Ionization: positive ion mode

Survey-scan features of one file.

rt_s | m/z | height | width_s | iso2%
29 | 158.964 | 7.3e1 | 12 | -
38 | 141.962 | 1.4e2 | 20 | -
42 | 613.850 | 7.0e1 | 4 | -
43 | 640.839 | 5.1e2 | 4 | -
43 | 182.960 | 5.0e2 | 5 | -
43 | 638.840 | 4.4e2 | 4 | -
43 | 639.840 | 4.1e2 | 4 | -
43 | 225.982 | 2.6e2 | 3 | -
43 | 384.909 | 2.3e2 | 4 | -
43 | 268.940 | 2.0e2 | 5 | -
43 | 413.863 | 1.9e2 | 4 | -
43 | 201.973 | 1.3e2 | 4 | -
43 | 669.795 | 1.3e2 | 4 | -
43 | 524.873 | 1.3e2 | 4 | -
43 | 415.853 | 1.2e2 | 4 | -
43 | 270.937 | 1.0e2 | 4 | -
43 | 610.847 | 9.3e1 | 4 | -
43 | 269.941 | 9.0e1 | 4 | -
43 | 452.881 | 8.8e1 | 3 | -
43 | 296.933 | 8.1e1 | 4 | -
43 | 450.875 | 7.8e1 | 3 | -
43 | 611.844 | 7.3e1 | 3 | -
43 | 110.003 | 8.1e2 | 3 | -
43 | 223.982 | 6.3e2 | 4 | -
43 | 200.970 | 4.1e2 | 5 | -
43 | 111.013 | 3.6e2 | 4 | -
43 | 112.010 | 3.6e2 | 4 | -
43 | 641.839 | 3.5e2 | 4 | -
43 | 642.835 | 3.2e2 | 3 | -
43 | 382.911 | 3.0e2 | 5 | -
43 | 224.988 | 2.5e2 | 4 | -
43 | 184.961 | 2.2e2 | 4 | -
43 | 183.961 | 1.9e2 | 4 | -
43 | 671.792 | 1.8e2 | 4 | -
43 | 670.792 | 1.8e2 | 3 | -
43 | 202.969 | 1.6e2 | 4 | -
43 | 213.913 | 1.4e2 | 3 | -
43 | 672.784 | 1.4e2 | 4 | 43
43 | 385.901 | 1.3e2 | 4 | -
43 | 526.871 | 1.3e2 | 4 | -
43 | 255.935 | 1.3e2 | 3 | -
43 | 414.861 | 1.2e2 | 4 | -
43 | 412.899 | 1.0e2 | 4 | -
43 | 644.822 | 9.9e1 | 3 | -
43 | 525.868 | 9.3e1 | 4 | -
43 | 386.900 | 9.0e1 | 4 | -
44 | 114.993 | 1.7e2 | 4 | -
44 | 140.964 | 1.3e2 | 5 | -
44 | 214.911 | 1.2e2 | 4 | -
44 | 410.901 | 1.2e2 | 4 | -
44 | 129.036 | 6.7e1 | 5 | -
44 | 151.036 | 1.5e2 | 4 | -
44 | 128.024 | 1.4e2 | 5 | -
46 | 488.760 | 4.0e2 | 2 | -
47 | 542.695 | 1.5e3 | 3 | 55
47 | 458.741 | 1.2e3 | 3 | -
47 | 460.741 | 5.9e2 | 3 | -
47 | 374.789 | 2.3e2 | 2 | -
47 | 718.559 | 2.2e2 | 2 | -
47 | 546.695 | 2.2e2 | 3 | -
47 | 628.651 | 1.5e2 | 2 | -
47 | 526.724 | 1.4e2 | 2 | -
48 | 290.834 | 3.0e3 | 2 | -
48 | 206.877 | 1.7e3 | 3 | -
48 | 292.837 | 1.1e3 | 3 | -
48 | 122.926 | 1.0e3 | 3 | -
48 | 208.882 | 6.6e2 | 4 | -
48 | 716.568 | 3.2e2 | 2 | -
48 | 124.927 | 2.3e2 | 3 | -
48 | 464.707 | 1.9e2 | 2 | -
48 | 291.844 | 1.6e2 | 3 | -
48 | 294.838 | 1.5e2 | 3 | -
48 | 207.890 | 9.1e1 | 3 | -
48 | 212.847 | 4.7e2 | 3 | -
49 | 208.971 | 7.6e2 | 3 | -
49 | 114.898 | 2.6e2 | 2 | -
50 | 185.032 | 4.8e2 | 4 | -
50 | 171.016 | 3.1e2 | 2 | -
50 | 175.118 | 2.3e2 | 2 | -
50 | 222.026 | 1.4e2 | 2 | -
50 | 184.072 | 1.1e2 | 3 | -
50 | 134.050 | 1.0e2 | 4 | -
50 | 105.116 | 8.2e1 | 3 | -
51 | 130.050 | 5.0e2 | 5 | -
51 | 120.071 | 7.6e1 | 4 | -
51 | 102.060 | 1.9e2 | 3 | -
51 | 174.895 | 1.6e2 | 6 | -
51 | 310.818 | 1.1e2 | 3 | -
51 | 149.067 | 8.6e1 | 2 | -
52 | 104.076 | 2.4e2 | 2 | -
52 | 147.077 | 4.6e2 | 4 | -
53 | 455.089 | 1.2e3 | 3 | -
53 | 564.184 | 9.5e1 | 2 | -
54 | 138.056 | 3.3e2 | 3 | -
55 | 263.008 | 4.3e2 | 8 | -
55 | 490.150 | 3.9e2 | 6 | -
55 | 489.165 | 3.1e2 | 6 | -
55 | 503.181 | 2.4e2 | 4 | -
55 | 161.093 | 1.8e2 | 4 | -
56 | 543.095 | 1.4e3 | 3 | 14
56 | 325.099 | 7.2e2 | 2 | -
56 | 335.050 | 4.5e2 | 2 | -
56 | 116.074 | 3.1e2 | 3 | -
56 | 343.111 | 2.8e2 | 2 | -
56 | 145.052 | 2.5e2 | 2 | -
56 | 123.060 | 1.6e2 | 2 | -
56 | 706.136 | 1.3e2 | 3 | -
56 | 163.063 | 1.2e2 | 3 | -
56 | 523.156 | 1.1e2 | 3 | -
56 | 276.109 | 5.2e2 | 3 | -
56 | 127.042 | 3.2e2 | 4 | -
56 | 277.101 | 2.3e2 | 3 | -
56 | 685.190 | 1.3e2 | 3 | -
56 | 152.057 | 7.0e1 | 3 | -
56 | 885.191 | 6.9e1 | 3 | -
56 | 514.095 | 6.7e1 | 3 | -
56 | 136.066 | 6.6e1 | 2 | -
57 | 712.140 | 8.3e1 | 3 | -
57 | 381.044 | 3.6e3 | 10 | -
57 | 382.058 | 1.2e3 | 8 | -
57 | 383.059 | 1.1e3 | 7 | 5
57 | 1065.225 | 2.3e2 | 4 | -
57 | 1407.308 | 1.9e2 | 2 | 26
57 | 476.135 | 1.6e2 | 9 | -
57 | 696.173 | 1.0e2 | 3 | -
57 | 462.160 | 8.5e1 | 5 | -
57 | 1749.396 | 8.5e1 | 3 | -
57 | 448.143 | 8.4e1 | 6 | -
57 | 381.631 | 7.8e1 | 3 | -
57 | 643.124 | 7.2e1 | 4 | -
57 | 475.149 | 6.7e1 | 7 | -
57 | 1578.354 | 6.6e1 | 4 | -
58 | 723.145 | 5.3e2 | 5 | 17
58 | 460.177 | 4.6e2 | 3 | -
58 | 724.144 | 1.3e2 | 8 | 19
58 | 707.162 | 7.8e1 | 3 | -
58 | 118.090 | 2.2e2 | 3 | -
58 | 1139.142 | 1.1e2 | 4 | -
58 | 739.109 | 7.9e1 | 9 | -
58 | 1141.147 | 7.3e1 | 4 | -
59 | 797.065 | 1.7e2 | 5 | -
59 | 277.023 | 1.3e2 | 7 | -
59 | 859.062 | 1.3e2 | 6 | -
59 | 739.102 | 9.6e1 | 4 | -
59 | 1201.134 | 7.5e1 | 5 | -
59 | 134.047 | 7.1e1 | 6 | -
60 | 516.976 | 1.4e2 | 5 | -
62 | 365.087 | 1.2e2 | 4 | -
62 | 623.020 | 9.3e1 | 5 | -
62 | 242.984 | 3.1e2 | 9 | 12
62 | 585.071 | 8.0e1 | 4 | -
64 | 169.015 | 7.5e1 | 7 | -
64 | 396.020 | 6.6e1 | 11 | -
70 | 263.009 | 1.5e2 | 12 | -
73 | 276.113 | 1.2e2 | 4 | -
77 | 277.093 | 9.8e1 | 3 | -
77 | 514.101 | 9.3e1 | 2 | -
78 | 152.057 | 1.1e2 | 6 | -
79 | 152.059 | 1.1e2 | 4 | -
79 | 460.176 | 8.4e1 | 4 | -
79 | 118.090 | 2.1e2 | 3 | -
79 | 349.059 | 1.1e2 | 2 | -
79 | 146.094 | 9.7e1 | 3 | -
80 | 161.093 | 1.9e2 | 4 | -
84 | 419.948 | 6.6e1 | 9 | -
85 | 150.060 | 2.4e2 | 6 | -
85 | 104.059 | 6.8e1 | 7 | -
86 | 133.035 | 1.6e2 | 6 | -
89 | 461.951 | 7.0e1 | 6 | -
89 | 320.136 | 6.6e1 | 4 | -
89 | 125.027 | 8.0e1 | 8 | -
90 | 169.012 | 2.9e2 | 7 | -
90 | 462.955 | 1.5e2 | 6 | -
90 | 113.028 | 1.1e2 | 7 | -
90 | 405.960 | 7.4e1 | 5 | -
90 | 141.021 | 7.3e1 | 7 | -
90 | 242.984 | 2.9e2 | 9 | -
90 | 449.951 | 1.1e2 | 7 | -
90 | 450.953 | 8.2e1 | 5 | -
93 | 393.964 | 1.9e2 | 6 | -
93 | 437.960 | 1.8e2 | 5 | -
93 | 129.022 | 1.5e2 | 9 | -
93 | 139.006 | 1.4e2 | 8 | -
93 | 438.959 | 1.4e2 | 5 | -
98 | 381.058 | 7.0e1 | 6 | -
101 | 544.101 | 6.7e1 | 6 | -
102 | 337.075 | 3.1e2 | 9 | -
102 | 673.133 | 8.7e1 | 10 | 15
108 | 643.125 | 7.2e2 | 3 | -
108 | 322.069 | 6.9e2 | 4 | -
108 | 330.047 | 2.7e2 | 4 | -
108 | 130.054 | 1.9e2 | 6 | -
108 | 514.096 | 1.9e2 | 3 | -
108 | 385.069 | 7.7e1 | 3 | -
109 | 696.036 | 7.9e1 | 3 | -
110 | 113.038 | 2.0e2 | 4 | -
113 | 182.076 | 6.3e2 | 3 | -
113 | 165.053 | 4.3e2 | 4 | -
113 | 136.078 | 2.5e2 | 4 | -
113 | 613.119 | 2.3e2 | 3 | -
113 | 183.084 | 9.0e1 | 4 | -
113 | 147.047 | 8.9e1 | 5 | -
113 | 123.049 | 8.8e1 | 4 | -
113 | 307.068 | 2.7e2 | 4 | -
113 | 346.041 | 2.5e2 | 3 | -
113 | 101.028 | 1.8e2 | 4 | -
113 | 407.979 | 1.0e2 | 3 | -
113 | 152.060 | 7.7e1 | 3 | -
113 | 308.075 | 7.4e1 | 4 | -
117 | 348.055 | 5.3e2 | 3 | -
118 | 132.103 | 4.0e2 | 4 | -
119 | 588.075 | 8.0e1 | 3 | -
119 | 269.101 | 8.2e2 | 3 | -
119 | 136.062 | 6.7e2 | 3 | -
119 | 137.068 | 6.6e1 | 4 | -
123 | 132.100 | 6.0e2 | 3 | -
123 | 152.058 | 1.4e2 | 3 | -
123 | 284.089 | 9.8e1 | 2 | -
127 | 334.147 | 2.2e2 | 4 | -
130 | 229.149 | 9.1e1 | 4 | -
132 | 261.137 | 1.2e2 | 3 | -
142 | 374.090 | 8.8e1 | 3 | -
145 | 305.108 | 9.0e1 | 3 | -
148 | 247.122 | 9.8e1 | 3 | -
153 | 120.079 | 6.2e2 | 3 | -
153 | 121.087 | 1.2e2 | 3 | -
154 | 167.091 | 1.4e2 | 4 | -
157 | 368.080 | 7.9e1 | 4 | -
162 | 220.113 | 4.0e2 | 3 | -
162 | 441.130 | 1.6e2 | 4 | -
164 | 219.130 | 2.2e2 | 3 | -
164 | 281.141 | 7.7e1 | 4 | -
171 | 233.143 | 9.6e1 | 3 | -
174 | 235.138 | 2.0e2 | 2 | -
176 | 319.126 | 1.3e2 | 3 | -
183 | 298.089 | 2.6e2 | 4 | -
186 | 235.139 | 3.1e2 | 4 | -
186 | 158.964 | 8.5e1 | 59 | -
186 | 231.169 | 6.8e1 | 3 | -
186 | 229.151 | 9.6e1 | 8 | -
192 | 205.092 | 4.0e2 | 3 | -
192 | 189.069 | 1.6e2 | 2 | -
193 | 406.115 | 1.1e2 | 3 | -
194 | 307.157 | 1.6e2 | 3 | -
195 | 302.112 | 6.7e1 | 3 | -
196 | 177.053 | 2.1e2 | 3 | -
198 | 158.963 | 9.2e1 | 28 | -
198 | 359.212 | 7.6e1 | 3 | -
201 | 231.165 | 2.5e2 | 2 | -
201 | 177.051 | 6.2e2 | 4 | -
202 | 826.021 | 1.4e2 | 5 | -
202 | 178.058 | 1.1e2 | 3 | -
202 | 409.059 | 9.8e1 | 4 | -
202 | 195.065 | 8.0e1 | 4 | -
202 | 386.072 | 8.6e1 | 5 | -
203 | 386.066 | 8.4e1 | 4 | -
206 | 449.138 | 2.0e2 | 3 | -
206 | 444.183 | 1.7e2 | 3 | -
209 | 297.052 | 9.8e1 | 3 | -
211 | 611.121 | 1.0e2 | 4 | -
213 | 195.061 | 6.6e1 | 5 | -
213 | 177.053 | 4.0e2 | 4 | -
213 | 347.118 | 1.1e2 | 3 | -
213 | 457.086 | 7.9e1 | 5 | -
213 | 386.068 | 6.9e1 | 3 | -
213 | 439.980 | 6.6e1 | 4 | -
214 | 436.148 | 7.3e1 | 4 | -
216 | 581.105 | 4.8e3 | 5 | -
216 | 582.115 | 2.3e3 | 3 | -
216 | 1161.197 | 2.0e2 | 3 | -
216 | 563.107 | 1.5e2 | 3 | -
216 | 580.102 | 1.3e2 | 3 | -
216 | 613.104 | 9.7e1 | 4 | -
216 | 608.064 | 7.3e1 | 3 | -
217 | 613.093 | 9.0e1 | 3 | -
218 | 438.165 | 1.3e2 | 3 | -
219 | 436.148 | 8.9e1 | 5 | -
221 | 452.145 | 1.3e2 | 3 | -
222 | 611.125 | 1.9e2 | 4 | -
222 | 655.142 | 2.6e2 | 3 | 9
223 | 581.112 | 8.7e2 | 3 | -
223 | 583.125 | 7.8e1 | 4 | -
226 | 452.146 | 1.5e2 | 3 | -
227 | 595.125 | 2.3e2 | 3 | -
227 | 265.147 | 8.5e1 | 3 | -
228 | 581.087 | 6.7e3 | 5 | -
228 | 582.117 | 3.6e3 | 7 | 9
228 | 1161.196 | 2.9e2 | 6 | 22
228 | 563.103 | 2.0e2 | 7 | -
228 | 1741.272 | 1.7e2 | 5 | -
228 | 1743.291 | 8.5e1 | 4 | -
228 | 681.022 | 6.7e1 | 6 | -
228 | 580.101 | 2.3e2 | 7 | -
228 | 613.098 | 1.8e2 | 7 | -
228 | 579.099 | 1.6e2 | 6 | -
228 | 585.103 | 7.8e1 | 4 | -
229 | 580.108 | 1.9e2 | 5 | -
230 | 1215.119 | 9.4e1 | 2 | -
230 | 608.062 | 8.2e1 | 4 | -
231 | 603.092 | 8.6e1 | 6 | -
231 | 635.020 | 7.9e1 | 6 | -
232 | 245.182 | 1.7e2 | 3 | -
232 | 655.148 | 1.2e2 | 3 | -
232 | 1146.207 | 1.0e2 | 2 | -
232 | 422.135 | 7.2e1 | 2 | -
233 | 566.632 | 7.5e1 | 3 | -
233 | 1182.123 | 6.6e1 | 4 | -
233 | 566.121 | 3.2e3 | 3 | -
233 | 547.110 | 3.0e2 | 3 | 9
233 | 1129.214 | 1.8e2 | 3 | -
233 | 587.104 | 7.9e1 | 2 | -
234 | 233.080 | 8.8e1 | 3 | -
234 | 458.196 | 2.6e2 | 3 | -
234 | 463.152 | 2.1e2 | 3 | -
235 | 611.115 | 4.6e3 | 3 | 9
235 | 209.151 | 1.9e2 | 4 | -
235 | 449.079 | 1.1e2 | 3 | -
235 | 610.111 | 1.1e2 | 3 | -
236 | 614.138 | 1.0e2 | 4 | -
236 | 664.030 | 8.6e1 | 5 | -
236 | 665.030 | 8.2e1 | 4 | -
238 | 727.159 | 1.1e2 | 4 | -
238 | 757.164 | 1.0e2 | 4 | -
238 | 422.141 | 7.5e1 | 4 | -
239 | 565.115 | 1.9e3 | 3 | -
240 | 595.128 | 5.5e2 | 3 | -
240 | 158.962 | 7.9e1 | 7 | -
243 | 618.023 | 8.0e1 | 4 | -
244 | 567.119 | 1.9e3 | 5 | 4
244 | 547.109 | 5.5e2 | 4 | -
244 | 1693.297 | 4.8e2 | 4 | 40
244 | 1129.209 | 3.7e2 | 4 | 23
244 | 566.819 | 1.8e2 | 3 | -
244 | 567.609 | 1.5e2 | 3 | -
244 | 1976.345 | 7.4e1 | 4 | -
244 | 1975.845 | 7.0e1 | 2 | -
244 | 1182.117 | 1.6e2 | 4 | 63
244 | 245.179 | 1.1e2 | 3 | -
244 | 592.076 | 9.1e1 | 4 | -
244 | 565.679 | 7.0e1 | 5 | -
245 | 1748.196 | 7.6e1 | 4 | -
245 | 339.058 | 1.3e2 | 4 | -
245 | 664.032 | 7.6e1 | 4 | -
245 | 665.035 | 7.1e1 | 4 | -
247 | 450.083 | 1.4e3 | 3 | -
247 | 448.077 | 2.2e2 | 4 | -
247 | 431.073 | 1.7e2 | 4 | -
247 | 1066.080 | 7.3e1 | 4 | -
248 | 492.081 | 7.2e1 | 3 | -
249 | 1129.210 | 2.2e2 | 3 | -
250 | 565.089 | 6.5e3 | 2 | -
250 | 547.110 | 4.3e2 | 4 | -
250 | 1693.290 | 1.7e2 | 3 | -
250 | 1183.119 | 1.5e2 | 4 | -
250 | 1182.116 | 1.2e2 | 4 | -
250 | 1747.194 | 7.1e1 | 4 | -
250 | 587.098 | 1.1e2 | 9 | -
250 | 625.138 | 8.6e1 | 3 | -
252 | 159.105 | 8.0e1 | 3 | -
253 | 595.125 | 1.4e3 | 3 | -
254 | 464.099 | 9.3e2 | 3 | 6
254 | 445.089 | 3.4e2 | 3 | -
254 | 462.087 | 1.4e2 | 3 | -
255 | 237.186 | 8.3e1 | 4 | -
256 | 236.171 | 5.5e2 | 2 | -
257 | 649.040 | 1.9e2 | 4 | -
257 | 617.106 | 1.0e2 | 5 | -
257 | 595.092 | 7.7e3 | 2 | -
257 | 596.130 | 5.0e3 | 3 | 8
257 | 433.090 | 5.4e2 | 3 | -
257 | 648.034 | 2.3e2 | 4 | -
257 | 1242.126 | 2.0e2 | 4 | 42
257 | 1211.198 | 7.2e1 | 3 | -
258 | 317.053 | 1.1e2 | 3 | -
260 | 480.194 | 3.2e2 | 3 | -
261 | 579.133 | 4.8e2 | 4 | -
261 | 535.118 | 7.2e1 | 3 | -
262 | 239.122 | 2.2e2 | 3 | -
263 | 179.068 | 3.0e2 | 2 | -
263 | 197.079 | 2.2e2 | 3 | -
263 | 395.075 | 1.3e2 | 3 | -
263 | 355.084 | 9.3e1 | 3 | -
263 | 411.045 | 7.6e1 | 2 | -
263 | 757.142 | 2.2e3 | 3 | 9
263 | 105.038 | 1.4e2 | 4 | -
263 | 426.005 | 7.2e1 | 2 | -
264 | 105.040 | 1.1e2 | 5 | -
264 | 655.144 | 2.7e2 | 3 | -
265 | 787.149 | 1.7e3 | 3 | 13
265 | 463.100 | 1.4e2 | 5 | -
265 | 626.139 | 3.0e3 | 3 | 9
265 | 463.096 | 2.1e2 | 4 | -
265 | 482.210 | 1.9e2 | 3 | -
265 | 678.044 | 1.7e2 | 3 | -
265 | 647.112 | 7.3e1 | 3 | -
267 | 536.114 | 4.8e2 | 3 | -
268 | 480.193 | 2.3e2 | 4 | -
268 | 579.134 | 8.9e1 | 3 | -
269 | 736.692 | 7.2e1 | 4 | -
271 | 565.121 | 1.0e2 | 8 | -
